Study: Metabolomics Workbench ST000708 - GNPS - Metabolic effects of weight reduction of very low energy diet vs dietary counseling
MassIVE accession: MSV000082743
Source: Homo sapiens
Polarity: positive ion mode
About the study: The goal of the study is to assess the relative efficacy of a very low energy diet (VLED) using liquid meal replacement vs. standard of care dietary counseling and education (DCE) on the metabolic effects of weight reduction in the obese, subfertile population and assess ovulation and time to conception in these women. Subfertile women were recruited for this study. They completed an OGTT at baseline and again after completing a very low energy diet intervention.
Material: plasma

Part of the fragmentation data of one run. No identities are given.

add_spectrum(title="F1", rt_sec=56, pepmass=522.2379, ms2=[(105.0720, 6), (260.9878, 5), (260.9980, 3), (337.0236, 15), (393.0844, 48), (449.1501, 100), (505.2156, 23), (522.2427, 26)])

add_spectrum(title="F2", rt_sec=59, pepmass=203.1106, ms2=[(82.9982, 100), (101.0086, 90), (102.0943, 10), (102.1128, 3), (111.0058, 4), (131.0517, 12), (133.0979, 8), (143.0228, 4), (143.0352, 16), (143.0563, 68), (143.0810, 16), (161.0956, 9), (161.9674, 22)])

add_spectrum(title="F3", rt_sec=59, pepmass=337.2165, ms2=[(152.0470, 10), (154.9261, 10), (174.9262, 8), (214.9494, 7), (214.9651, 6), (216.9473, 61), (216.9767, 10), (254.1525, 13), (276.9902, 13), (277.0340, 15), (277.1820, 7), (295.0170, 5), (295.1382, 5), (295.1613, 7), (309.2317, 7), (319.2305, 5), (319.2608, 5), (337.2167, 100)])

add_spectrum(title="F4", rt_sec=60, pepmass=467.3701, ms2=[(123.1161, 8), (189.1633, 10), (246.1562, 7), (337.2127, 15), (347.1415, 24), (347.1542, 26), (351.0881, 8), (389.3078, 16), (403.3355, 11), (407.1527, 15), (407.3606, 6), (413.3348, 34), (413.3565, 8), (431.3376, 52), (431.3577, 40), (449.3479, 52), (449.3717, 18), (467.3669, 100)])

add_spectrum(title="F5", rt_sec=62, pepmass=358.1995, ms2=[(152.0617, 4), (196.9135, 4), (229.0389, 6), (247.0462, 6), (256.9640, 43), (313.1380, 9), (341.0920, 100), (341.1205, 4), (341.2760, 4), (358.2032, 38)])

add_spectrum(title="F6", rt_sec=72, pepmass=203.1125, ms2=[(60.0460, 6), (60.0556, 7), (67.0569, 12), (82.9995, 67), (101.0107, 17), (101.9559, 9), (102.0908, 33), (102.9538, 6), (143.0537, 100), (143.0800, 4), (161.9646, 26)])

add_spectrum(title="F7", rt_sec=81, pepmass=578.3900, ms2=[(184.0717, 10), (502.3298, 7), (518.3257, 3), (520.3392, 100), (578.3906, 22)])

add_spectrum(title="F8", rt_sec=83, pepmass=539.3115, ms2=[(104.1079, 7), (319.1898, 4), (343.2712, 7), (379.2810, 4), (391.1434, 14), (391.3534, 9), (405.3621, 4), (479.1445, 6), (485.3860, 4), (485.3971, 6), (486.4018, 5), (499.2229, 5), (502.3279, 19), (503.4052, 33), (509.7749, 7), (521.4164, 43), (522.4308, 8), (539.3104, 100)])

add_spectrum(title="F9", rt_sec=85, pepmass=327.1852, ms2=[(98.9841, 55), (152.0614, 6), (174.9909, 32), (215.0241, 8), (233.0359, 3), (250.9979, 30), (267.1615, 100), (285.1737, 5), (310.1773, 5), (327.1850, 10)])

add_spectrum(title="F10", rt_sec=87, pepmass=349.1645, ms2=[(84.0832, 48), (98.9818, 37), (252.9900, 27), (254.9093, 36), (262.1615, 49), (265.1599, 52), (267.1623, 91), (286.8903, 57), (289.0916, 40), (291.1470, 23), (307.1278, 30), (307.1872, 41), (308.1663, 61), (314.2754, 30), (331.1709, 31), (331.2326, 25), (331.9492, 43), (332.0047, 100)])

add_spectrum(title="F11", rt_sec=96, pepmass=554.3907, ms2=[(184.0730, 11), (478.3297, 7), (496.3377, 100), (554.3934, 11)])

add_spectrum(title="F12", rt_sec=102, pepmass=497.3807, ms2=[(86.0976, 4), (104.1073, 22), (105.1104, 6), (124.9996, 7), (184.0727, 100), (185.0751, 34), (314.2765, 6), (479.3313, 55), (495.7633, 5)])

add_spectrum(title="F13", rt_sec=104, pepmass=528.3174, ms2=[(104.1072, 10), (161.0219, 3), (289.2772, 2), (295.1928, 3), (339.2893, 6), (356.2941, 3), (387.2873, 12), (425.2614, 6), (469.2892, 65), (469.3326, 3), (478.3319, 3), (492.2420, 5), (504.3363, 8), (510.2877, 8), (511.3403, 2), (511.4016, 4), (526.6947, 2), (528.3197, 100)])

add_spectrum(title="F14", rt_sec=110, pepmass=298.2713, ms2=[(85.0462, 10), (102.0875, 30), (151.1133, 14), (155.1135, 9), (165.1273, 5), (177.9571, 10), (196.9151, 100), (197.0964, 5), (215.1564, 11), (238.1946, 12), (239.1388, 12), (263.2361, 40)])

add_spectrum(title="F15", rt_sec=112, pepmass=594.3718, ms2=[(86.1000, 1), (184.0724, 18), (334.1704, 1), (390.3473, 2), (431.2058, 1), (493.3430, 1), (534.2033, 1), (534.3577, 2), (535.2493, 1), (535.2794, 9), (540.4637, 1), (558.4379, 1), (558.4663, 3), (559.4506, 1), (559.4761, 5), (576.4536, 1), (576.4812, 2), (594.3687, 100)])

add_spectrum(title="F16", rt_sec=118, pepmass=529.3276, ms2=[(104.1073, 10), (162.9451, 3), (240.0965, 3), (309.2090, 2), (316.9555, 1), (327.2877, 4), (376.0212, 2), (433.2108, 1), (445.2065, 3), (489.2154, 1), (492.2643, 2), (492.2965, 1), (492.3434, 16), (493.3540, 2), (499.7883, 4), (499.8057, 2), (527.6414, 1), (529.3270, 100)])

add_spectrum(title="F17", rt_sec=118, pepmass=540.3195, ms2=[(104.1061, 9), (131.1026, 3), (203.0082, 11), (262.0831, 4), (264.8931, 6), (349.3318, 5), (435.1660, 6), (436.1678, 13), (469.4009, 13), (480.1531, 14), (480.2056, 5), (482.3684, 11), (505.4122, 11), (505.4352, 7), (505.4646, 5), (523.4099, 12), (523.4462, 20), (540.3209, 100)])

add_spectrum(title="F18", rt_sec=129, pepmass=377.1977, ms2=[(147.0179, 1), (256.9628, 37), (274.9644, 2), (295.1945, 34), (317.0142, 3), (317.1971, 3), (321.0246, 5), (335.1827, 3), (336.2313, 5), (377.1997, 100)])

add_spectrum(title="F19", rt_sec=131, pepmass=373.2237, ms2=[(97.0980, 3), (246.2276, 36), (264.2413, 44), (284.2629, 21), (284.2770, 4), (286.9002, 6), (295.1983, 100), (315.1613, 3), (315.1716, 12), (338.2762, 21), (338.3100, 3), (355.2015, 31), (355.2312, 23), (355.2924, 7), (356.1029, 17), (356.1114, 18)])

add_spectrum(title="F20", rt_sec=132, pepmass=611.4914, ms2=[(295.1931, 87), (355.2211, 3), (551.4332, 100), (558.4512, 5), (576.4802, 10), (594.4750, 13)])

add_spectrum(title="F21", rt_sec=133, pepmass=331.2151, ms2=[(91.0542, 16), (92.0583, 23), (98.9855, 100), (149.0205, 21), (150.0244, 25), (174.9895, 21), (176.9892, 52), (252.9869, 30), (253.0059, 8), (254.9870, 29), (314.1432, 35), (314.2263, 9), (331.2143, 30)])

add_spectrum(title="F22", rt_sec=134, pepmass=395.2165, ms2=[(127.0876, 5), (153.0167, 5), (156.9747, 4), (158.9873, 5), (170.9931, 43), (173.0130, 4), (187.0191, 6), (187.0316, 4), (209.0906, 6), (229.0751, 16), (269.1009, 7), (295.1935, 17), (313.1657, 100), (335.1768, 27), (354.1889, 48), (354.2083, 42), (377.2064, 14), (378.3377, 37)])

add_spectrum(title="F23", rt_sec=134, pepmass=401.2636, ms2=[(133.1041, 3), (281.2142, 15), (300.1757, 2), (300.1869, 8), (300.1984, 2), (341.0928, 12), (341.1151, 2), (341.2780, 1), (359.2495, 1), (401.2633, 100)])

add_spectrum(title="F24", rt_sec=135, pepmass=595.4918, ms2=[(185.1151, 6), (263.2418, 4), (279.2290, 14), (391.3516, 16), (405.3707, 11), (421.3600, 4), (435.3463, 18), (477.3967, 5), (523.4358, 5), (535.1974, 6), (535.3419, 5), (541.4603, 5), (559.4666, 52), (560.4749, 13), (577.4782, 100), (578.4788, 10), (578.4992, 6), (595.4872, 87)])

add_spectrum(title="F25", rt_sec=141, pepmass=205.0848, ms2=[(85.9501, 18), (87.0456, 71), (145.0536, 23), (170.9679, 100)])

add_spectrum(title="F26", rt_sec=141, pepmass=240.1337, ms2=[(84.0829, 2), (85.0413, 33), (111.0550, 2), (114.0442, 2), (115.0306, 3), (127.0477, 2), (127.0855, 54), (127.1031, 8), (149.0264, 4), (157.1288, 2), (164.0829, 3), (167.1380, 2), (181.0685, 2), (198.0885, 7), (198.1222, 5), (223.1158, 4), (240.1338, 100)])

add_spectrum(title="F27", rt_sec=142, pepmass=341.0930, ms2=[(152.0600, 2), (165.0752, 4), (167.0778, 10), (168.0956, 8), (181.0685, 6), (228.0949, 2), (265.0652, 10), (323.2376, 8), (324.1619, 3), (341.0940, 100)])

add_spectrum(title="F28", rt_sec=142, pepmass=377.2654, ms2=[(256.9627, 15), (334.1726, 6), (336.1841, 100), (377.2656, 97)])

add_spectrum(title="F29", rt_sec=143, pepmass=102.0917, ms2=[(60.0474, 100), (60.0835, 7), (102.0927, 72)])

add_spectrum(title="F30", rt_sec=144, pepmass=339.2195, ms2=[(114.9627, 4), (170.9927, 5), (256.1509, 7), (321.2106, 100), (339.2222, 3)])

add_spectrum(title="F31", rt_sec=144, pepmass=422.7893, ms2=[(104.1080, 7), (112.9915, 13), (118.9177, 8), (162.9480, 9), (184.0680, 17), (184.0824, 7), (192.9534, 16), (192.9643, 8), (236.9771, 5), (240.0985, 7), (281.6953, 12), (296.0484, 16), (321.1983, 26), (321.2125, 69), (322.2136, 39), (323.2339, 23), (323.2478, 6), (422.7922, 100)])

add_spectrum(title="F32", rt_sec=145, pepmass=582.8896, ms2=[(219.1714, 11), (323.2410, 5), (390.2123, 14), (441.7628, 100), (442.2551, 5), (442.2678, 4), (457.1302, 3), (524.3686, 13), (525.3804, 5), (582.8865, 22)])

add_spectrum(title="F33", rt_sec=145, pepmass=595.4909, ms2=[(315.2465, 7), (316.2063, 14), (391.3498, 15), (405.3712, 20), (421.3663, 14), (435.3431, 19), (435.3582, 9), (463.3760, 21), (535.3610, 6), (541.4731, 19), (559.4702, 75), (560.4674, 14), (560.4947, 5), (577.4854, 100), (577.5308, 7), (578.4957, 25), (578.5151, 7), (595.4838, 73)])

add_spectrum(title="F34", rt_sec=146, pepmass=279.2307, ms2=[(67.0558, 3), (81.0709, 3), (98.9761, 84), (121.0274, 3), (149.0224, 100), (158.9964, 28), (159.0322, 60), (173.0513, 5), (201.0460, 58), (205.0854, 9), (219.0538, 13), (219.0901, 18), (279.2308, 24)])

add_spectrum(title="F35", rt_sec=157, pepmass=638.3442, ms2=[(337.0242, 8), (338.0274, 4), (393.0856, 6), (394.0900, 5), (470.1206, 5), (525.1788, 10), (526.1837, 29), (581.2415, 17), (582.2446, 100)])

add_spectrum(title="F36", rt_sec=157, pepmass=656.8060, ms2=[(525.1628, 3), (525.1851, 7), (526.1939, 4), (527.1835, 5), (581.2447, 30), (582.2493, 9), (583.2474, 23), (584.2551, 17), (637.3059, 100), (638.3076, 8), (639.3129, 68), (640.3150, 32), (648.3029, 4), (654.3272, 15), (656.8062, 28)])

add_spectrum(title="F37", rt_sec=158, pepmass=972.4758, ms2=[(581.2423, 14), (637.3036, 100), (638.3060, 9), (654.3294, 25), (972.4800, 19)])

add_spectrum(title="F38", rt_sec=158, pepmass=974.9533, ms2=[(581.2394, 16), (637.3068, 100), (638.3086, 13), (639.2968, 3), (640.3121, 4), (654.3329, 14), (659.2866, 80), (660.2859, 9), (974.9607, 55)])

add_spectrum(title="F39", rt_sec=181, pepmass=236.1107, ms2=[(87.0417, 5), (98.9757, 5), (99.0448, 4), (113.0567, 5), (152.0786, 4), (159.0651, 100), (159.0869, 9), (180.1080, 7), (194.0939, 8), (194.1277, 4), (201.1230, 4), (219.0732, 4), (219.1234, 5), (236.1096, 61)])

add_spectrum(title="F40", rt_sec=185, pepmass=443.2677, ms2=[(309.2079, 20), (323.2247, 100), (383.2462, 20), (383.2857, 4), (443.2660, 22)])

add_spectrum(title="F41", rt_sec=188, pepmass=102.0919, ms2=[(60.0474, 100), (60.0839, 10), (102.0926, 63)])

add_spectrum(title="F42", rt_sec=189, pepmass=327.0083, ms2=[(57.0705, 11), (71.0876, 14), (80.9738, 13), (98.9851, 100), (123.1181, 5), (152.0652, 10), (153.0690, 11), (168.0572, 7), (174.9901, 77), (215.0247, 24), (235.2398, 6), (250.9991, 58), (251.0422, 23), (253.2507, 9), (268.1302, 16), (271.2573, 13), (310.1774, 7), (327.0083, 78)])

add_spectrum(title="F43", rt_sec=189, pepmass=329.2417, ms2=[(98.9843, 46), (100.9972, 4), (174.9895, 20), (176.9863, 11), (251.0012, 13), (252.9960, 17), (270.1291, 1), (329.2423, 100)])

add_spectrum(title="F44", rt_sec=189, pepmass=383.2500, ms2=[(323.2240, 100), (383.2498, 22)])

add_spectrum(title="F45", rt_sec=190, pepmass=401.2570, ms2=[(312.2827, 14), (312.2992, 52), (323.2090, 5), (323.2255, 27), (323.2419, 5), (341.0879, 100), (365.3288, 5), (383.2528, 20), (384.3533, 10)])

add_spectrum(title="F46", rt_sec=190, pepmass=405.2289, ms2=[(57.0702, 2), (71.0879, 2), (95.0864, 6), (135.1026, 2), (149.0179, 2), (195.1348, 3), (293.2396, 3), (321.2758, 4), (322.2062, 2), (323.2222, 40), (327.2883, 26), (345.3048, 12), (364.2344, 1), (405.2273, 100)])

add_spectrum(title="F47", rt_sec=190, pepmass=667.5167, ms2=[(309.2080, 22), (323.2248, 11), (341.2336, 1), (383.2451, 4), (607.4963, 10), (667.5133, 100)])

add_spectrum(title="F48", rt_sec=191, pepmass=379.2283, ms2=[(258.9578, 20), (336.1895, 26), (338.1984, 100), (338.2300, 11)])

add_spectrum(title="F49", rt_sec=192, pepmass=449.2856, ms2=[(59.0623, 6), (104.9961, 10), (315.2288, 3), (367.2800, 100), (367.3001, 45), (389.2530, 65), (389.2826, 7), (432.3273, 8), (449.2922, 32)])

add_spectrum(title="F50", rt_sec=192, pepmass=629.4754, ms2=[(629.3182, 7), (629.3918, 17), (629.4158, 4), (629.4315, 2), (629.4437, 9), (629.4729, 100), (629.5000, 47)])

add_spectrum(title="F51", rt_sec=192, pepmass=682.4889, ms2=[(324.1799, 11), (327.2890, 10), (327.3035, 3), (338.1874, 2), (338.1999, 9), (430.2517, 10), (608.4602, 1), (664.4520, 4), (664.4896, 11), (682.4899, 100)])

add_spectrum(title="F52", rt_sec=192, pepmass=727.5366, ms2=[(309.2101, 15), (323.2253, 4), (383.2448, 4), (443.2651, 12), (607.4930, 4), (667.5167, 100), (727.5386, 9)])

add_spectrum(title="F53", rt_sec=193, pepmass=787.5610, ms2=[(184.0698, 3), (309.2099, 25), (383.2488, 15), (401.2511, 9), (443.2661, 76), (635.4714, 3), (635.5013, 9), (653.4989, 8), (667.5046, 5), (695.5048, 5), (727.5314, 40), (727.5718, 7), (787.5613, 100)])

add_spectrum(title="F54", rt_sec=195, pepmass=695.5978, ms2=[(351.3066, 100), (580.5362, 31), (635.4023, 5), (695.5961, 30)])

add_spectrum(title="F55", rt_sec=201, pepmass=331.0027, ms2=[(80.9772, 5), (91.0544, 13), (92.0570, 11), (98.9847, 81), (149.0249, 21), (150.0278, 16), (174.9906, 26), (176.9903, 34), (206.0864, 9), (208.0329, 4), (240.0763, 4), (252.9954, 30), (254.9910, 16), (271.1101, 7), (271.9267, 4), (314.1451, 34), (314.1672, 4), (331.0019, 100)])

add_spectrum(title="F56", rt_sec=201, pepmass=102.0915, ms2=[(60.0475, 100), (60.0839, 8), (102.0927, 69)])

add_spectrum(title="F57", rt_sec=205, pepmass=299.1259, ms2=[(57.0735, 6), (81.0708, 4), (96.9503, 22), (130.9379, 81), (130.9650, 4), (153.0125, 4), (186.9990, 100), (243.0626, 39), (257.1411, 3), (281.2432, 5), (282.1445, 4), (282.1884, 5), (299.1255, 53)])

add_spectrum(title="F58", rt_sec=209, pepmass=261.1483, ms2=[(54.9899, 9), (98.9754, 100), (99.9795, 32), (140.0023, 41), (140.0440, 10), (140.9834, 7), (141.0056, 34), (158.9948, 10), (159.0345, 10), (159.9981, 15), (160.0314, 7), (160.0430, 11), (177.0735, 13), (201.0128, 6), (201.0606, 21), (201.0975, 6), (244.1198, 9), (244.1965, 7)])

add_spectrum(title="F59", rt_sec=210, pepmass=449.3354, ms2=[(59.0629, 46), (241.0608, 1), (449.3372, 100)])

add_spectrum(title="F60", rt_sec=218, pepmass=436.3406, ms2=[(71.0863, 3), (113.1329, 3), (149.0228, 58), (167.0328, 10), (213.9344, 3), (261.1436, 3), (271.9754, 2), (279.1594, 8), (309.2389, 2), (324.2315, 2), (353.1837, 3), (353.2156, 2), (376.0070, 2), (376.2470, 2), (391.2805, 60), (419.3122, 8), (419.3679, 14), (436.3404, 100)])

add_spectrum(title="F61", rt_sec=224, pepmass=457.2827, ms2=[(285.1638, 7), (323.2239, 100), (337.2412, 9), (345.1563, 4), (396.9961, 4), (397.2850, 31), (401.2199, 10), (457.2827, 96)])

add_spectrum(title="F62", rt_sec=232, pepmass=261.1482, ms2=[(82.9988, 8), (98.9755, 100), (99.9799, 25), (99.9941, 14), (140.0009, 29), (140.9627, 9), (141.0060, 18), (141.0370, 9), (158.9972, 7), (159.0325, 29), (159.9979, 14), (160.0358, 17), (160.0458, 6), (200.9975, 7), (201.0654, 12), (201.0925, 7), (208.1600, 7), (220.0969, 7)])

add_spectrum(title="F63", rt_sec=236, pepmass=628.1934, ms2=[(207.0316, 8), (223.0628, 25), (266.9962, 23), (281.0515, 22), (297.0858, 6), (341.0160, 18), (355.0679, 100), (371.1000, 96), (389.1086, 4), (429.0842, 17), (445.1163, 30), (593.1517, 7), (611.1584, 7), (628.1945, 81)])

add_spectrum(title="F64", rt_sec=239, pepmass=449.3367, ms2=[(59.0630, 53), (127.0942, 2), (345.0105, 2), (366.2136, 3), (389.2175, 2), (449.3390, 100)])

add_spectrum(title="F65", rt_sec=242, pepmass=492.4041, ms2=[(102.1278, 100), (149.0204, 9), (251.0440, 6), (307.1087, 11), (363.1705, 31), (391.2816, 6), (419.2280, 16), (475.2942, 47), (492.4024, 56)])

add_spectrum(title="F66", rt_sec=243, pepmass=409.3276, ms2=[(113.1314, 2), (127.0915, 1), (149.0219, 36), (150.0269, 16), (167.0307, 5), (168.0355, 3), (261.1529, 2), (262.1518, 3), (279.1636, 2), (280.1652, 5), (326.1314, 1), (349.0279, 2), (391.3566, 4), (392.2853, 43), (392.3433, 2), (409.3282, 100)])

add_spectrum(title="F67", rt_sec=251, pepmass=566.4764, ms2=[(88.1125, 25), (147.1210, 4), (161.1315, 4), (175.1455, 3), (211.1697, 4), (285.2339, 6), (369.3502, 82), (444.8499, 3), (506.3357, 4), (506.8598, 3), (531.4748, 5), (566.4731, 100)])

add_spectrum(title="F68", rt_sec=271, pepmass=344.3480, ms2=[(98.9847, 11), (152.0626, 2), (153.0700, 2), (174.9917, 7), (215.0237, 3), (250.9997, 7), (251.0355, 3), (302.1961, 2), (327.0072, 15), (327.0776, 52), (344.3490, 100)])

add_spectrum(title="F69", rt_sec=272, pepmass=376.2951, ms2=[(84.0802, 5), (149.1235, 8), (256.9864, 11), (285.2745, 6), (341.2721, 9), (341.2984, 33), (359.3090, 9), (376.2910, 100)])

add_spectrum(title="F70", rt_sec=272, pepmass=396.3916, ms2=[(57.0678, 7), (59.0620, 24), (59.0753, 4), (69.0726, 4), (102.1357, 4), (121.0988, 6), (303.3007, 7), (313.1732, 4), (321.3009, 12), (338.3401, 100), (396.3962, 33)])

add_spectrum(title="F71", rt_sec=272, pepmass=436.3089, ms2=[(57.0726, 2), (141.0715, 2), (149.0234, 12), (153.0547, 2), (193.1128, 2), (236.1707, 2), (374.2621, 5), (374.2771, 3), (376.2853, 57), (376.3164, 3), (380.2808, 5), (391.2839, 15), (394.2999, 2), (436.3103, 100)])

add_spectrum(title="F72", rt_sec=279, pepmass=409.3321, ms2=[(149.0228, 24), (150.0284, 12), (168.0431, 2), (179.1047, 2), (205.1189, 3), (244.9695, 5), (254.1454, 2), (266.1209, 2), (279.1970, 4), (280.1537, 2), (280.1635, 2), (289.2033, 1), (341.2391, 1), (350.3358, 1), (367.1924, 2), (379.2681, 2), (392.2862, 13), (409.3275, 100)])

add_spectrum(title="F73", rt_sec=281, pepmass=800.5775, ms2=[(184.0722, 20), (782.5633, 100), (800.5723, 63)])

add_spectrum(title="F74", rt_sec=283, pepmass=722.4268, ms2=[(102.1285, 18), (509.1839, 4), (565.2490, 3), (621.3080, 59), (722.4256, 100)])
